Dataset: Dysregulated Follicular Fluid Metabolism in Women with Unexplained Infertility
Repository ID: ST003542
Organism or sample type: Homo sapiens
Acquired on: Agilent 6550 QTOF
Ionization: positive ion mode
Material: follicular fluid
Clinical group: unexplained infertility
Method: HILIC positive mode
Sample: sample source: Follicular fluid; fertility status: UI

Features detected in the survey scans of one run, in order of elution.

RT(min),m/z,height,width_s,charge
7.35,562.320,2.1e3,19,-
7.35,168.112,2.1e3,31,-
7.35,438.204,2.1e3,31,-
7.42,270.099,4.7e3,614,-
7.42,382.201,3.3e3,27,-
7.42,254.143,3.3e3,673,-
7.42,481.247,2.2e3,20,-
7.55,176.102,4.7e3,27,-
7.55,113.070,3.3e3,600,-
7.55,532.403,3.0e3,175,-
7.55,168.075,2.8e3,24,-
7.55,333.178,2.3e3,179,-
7.55,312.163,2.2e3,47,-
7.61,202.225,4.6e3,125,-
7.61,617.325,3.5e3,194,-
7.61,141.065,2.4e3,39,-
7.61,479.075,2.3e3,63,-
7.68,201.100,4.2e3,291,-
7.68,682.160,4.0e3,203,-
7.68,520.326,2.9e3,336,-
7.68,258.277,2.7e3,279,-
7.68,349.081,2.5e3,20,-
7.68,412.224,2.1e3,33,-
7.68,213.169,1.9e3,24,-
7.75,124.085,5.5e3,395,-
7.75,821.407,5.1e3,172,1
7.75,793.376,5.0e3,183,1
7.75,145.100,2.8e3,592,-
7.75,157.096,2.4e3,102,-
7.75,792.379,2.3e3,67,-
7.75,420.194,2.0e3,36,-
7.75,529.330,1.9e3,36,-
7.82,462.104,6.5e3,222,-
7.82,683.158,6.5e3,159,1
7.82,347.140,3.2e3,75,-
7.82,188.091,3.1e3,97,-
7.82,532.432,3.0e3,172,-
7.82,440.219,2.9e3,39,-
7.82,344.312,2.1e3,59,-
7.88,515.409,3.8e3,195,-
7.88,218.211,2.8e3,240,-
7.96,562.332,2.1e3,47,-
8.01,127.071,2.6e3,530,-
8.01,239.147,2.5e3,448,-
8.01,436.225,1.8e3,31,-
8.08,449.247,2.2e3,67,-
8.08,312.198,2.0e3,31,-
8.14,268.170,3.0e3,43,-
8.14,496.272,2.8e3,64,-
8.22,170.091,3.3e3,180,-
8.22,330.334,2.5e3,191,-
8.22,134.070,2.2e3,34,-
8.22,349.080,2.1e3,231,-
8.22,552.349,2.0e3,70,-
8.22,624.334,1.9e3,24,-
8.27,516.418,4.3e3,210,-
8.27,355.014,4.2e3,344,-
8.27,377.001,3.6e3,286,-
8.27,652.205,2.2e3,112,-
8.34,676.173,6.1e3,395,-
8.34,419.312,3.6e3,257,-
8.34,468.134,2.8e3,580,-
8.34,470.093,2.8e3,544,-
8.39,339.342,3.8e3,291,-
8.39,495.263,3.7e3,125,-
8.39,482.125,2.7e3,333,-
8.39,691.145,2.1e3,58,-
8.39,245.157,1.9e3,78,-
8.47,495.146,4.8e3,625,-
8.47,265.001,3.1e3,183,-
8.47,268.103,2.6e3,39,-
8.47,689.188,2.0e3,70,-
8.53,156.076,6.0e3,128,-
8.53,267.126,2.7e3,28,-
8.53,405.100,2.2e3,67,-
8.53,479.279,1.9e3,43,-
8.60,223.975,2.9e3,168,-
8.60,491.291,2.1e3,41,-
8.60,375.004,1.8e3,31,-
8.65,110.070,5.3e3,107,-
8.65,355.281,3.4e3,234,-
8.65,677.172,2.9e3,394,-
8.65,446.248,2.7e3,513,-
8.65,434.210,2.4e3,28,-
8.65,458.118,2.1e3,411,-
8.65,115.052,2.1e3,62,-
8.65,312.163,2.0e3,39,-
8.78,375.258,2.8e3,253,-
8.78,284.329,2.4e3,97,-
8.78,261.125,2.3e3,478,-
8.78,449.253,2.2e3,31,-
8.78,450.270,2.1e3,42,-
8.78,337.212,2.0e3,31,-
8.85,538.331,2.2e3,31,-
8.85,306.114,1.7e3,26,-
8.91,344.312,2.0e3,46,-
9.04,579.316,2.0e3,46,-
9.11,268.172,3.5e3,85,-
9.11,275.275,3.4e3,294,-
9.16,267.125,2.5e3,20,-
9.16,479.295,2.3e3,100,-
9.16,420.194,2.1e3,46,-
9.24,311.199,2.8e3,46,-
9.29,272.256,3.1e3,313,-
9.29,472.091,2.9e3,586,-
9.29,339.159,2.9e3,116,-
9.29,526.319,2.1e3,70,-
9.29,486.287,2.1e3,300,-
9.37,364.152,1.9e3,41,-
9.37,481.311,1.7e3,74,-
9.42,447.224,2.1e3,96,-
9.42,548.317,1.9e3,62,-
9.42,331.141,1.8e3,35,-
9.49,391.281,5.2e3,291,-
9.49,267.134,2.6e3,66,-
9.49,539.316,2.3e3,62,-
9.54,284.329,2.3e3,48,-
9.54,288.251,2.0e3,96,-
9.54,134.070,1.7e3,39,-
9.62,449.247,2.1e3,104,-
9.62,219.101,1.8e3,21,-
9.70,379.102,3.4e3,602,-
9.70,253.161,2.9e3,175,-
9.70,563.138,2.8e3,299,-
9.70,353.223,1.8e3,50,-
9.75,346.175,3.0e3,40,-
9.75,313.271,2.1e3,124,-
9.75,115.051,2.0e3,144,-
9.75,481.276,1.9e3,97,-
9.81,146.080,2.3e3,40,-
9.81,312.163,1.9e3,29,-
9.90,264.086,2.3e3,88,-
9.90,450.269,2.0e3,108,-
9.95,132.101,2.2e3,58,-
10.01,473.088,1.9e3,70,-
10.10,157.096,2.4e3,406,-
10.10,145.030,2.0e3,39,-
10.10,474.246,2.0e3,44,-
10.10,493.247,1.9e3,89,-
10.10,521.307,1.9e3,115,-
10.15,447.224,2.0e3,19,-
10.15,477.188,1.6e3,35,-
10.21,488.213,1.9e3,44,-
10.21,337.055,1.8e3,35,-
10.21,456.244,1.7e3,27,-
10.29,268.169,2.6e3,32,-
10.29,608.380,1.8e3,35,-
10.34,339.196,3.2e3,142,-
10.34,179.055,2.3e3,64,-
10.34,306.114,1.8e3,72,-
10.40,427.208,1.8e3,29,-
10.48,123.054,3.6e3,637,-
10.48,370.983,3.2e3,482,-
10.48,399.207,1.8e3,23,-
10.53,495.282,4.9e3,59,-
10.53,377.185,1.7e3,49,-
10.59,367.138,1.6e3,38,-
10.67,114.054,3.1e3,553,-
10.67,395.197,2.7e3,72,-
10.67,318.101,2.1e3,109,-
10.67,550.332,1.8e3,38,-
10.72,114.090,3.5e3,49,-
10.72,538.330,1.8e3,34,-
10.72,170.090,1.7e3,30,-
10.78,146.080,2.6e3,22,-
10.78,538.304,2.1e3,89,-
10.86,495.263,3.6e3,62,-
10.86,238.983,3.0e3,538,-
10.86,419.083,2.1e3,110,-
10.91,456.241,1.7e3,49,-
10.97,379.233,2.2e3,79,-
10.97,526.332,2.0e3,143,-
11.05,132.971,4.0e3,315,-
11.05,268.172,2.4e3,26,-
11.05,340.154,2.0e3,57,-
11.05,516.385,1.8e3,49,-
11.05,380.252,1.8e3,57,-
11.10,232.074,1.8e3,42,-
11.16,449.253,1.9e3,53,-
11.16,418.175,1.7e3,23,-
11.24,349.000,3.4e3,456,-
11.29,408.257,1.7e3,73,-
11.35,128.070,2.2e3,216,-
11.35,449.205,1.5e3,34,-
11.43,111.079,2.2e3,177,-
11.43,449.244,2.0e3,34,-
11.43,371.217,1.8e3,65,-
11.48,339.158,2.7e3,41,-
11.48,549.267,2.0e3,53,-
11.48,442.253,1.9e3,92,-
11.48,337.212,1.9e3,23,-
11.48,341.136,1.7e3,23,-
11.54,253.148,4.5e3,389,-
11.54,267.123,2.5e3,57,-
11.62,194.972,2.1e3,145,-
11.67,337.055,1.6e3,40,-
11.73,281.030,5.3e3,603,-
11.73,549.300,2.5e3,53,-
11.81,267.112,2.6e3,45,-
11.81,312.163,2.2e3,381,-
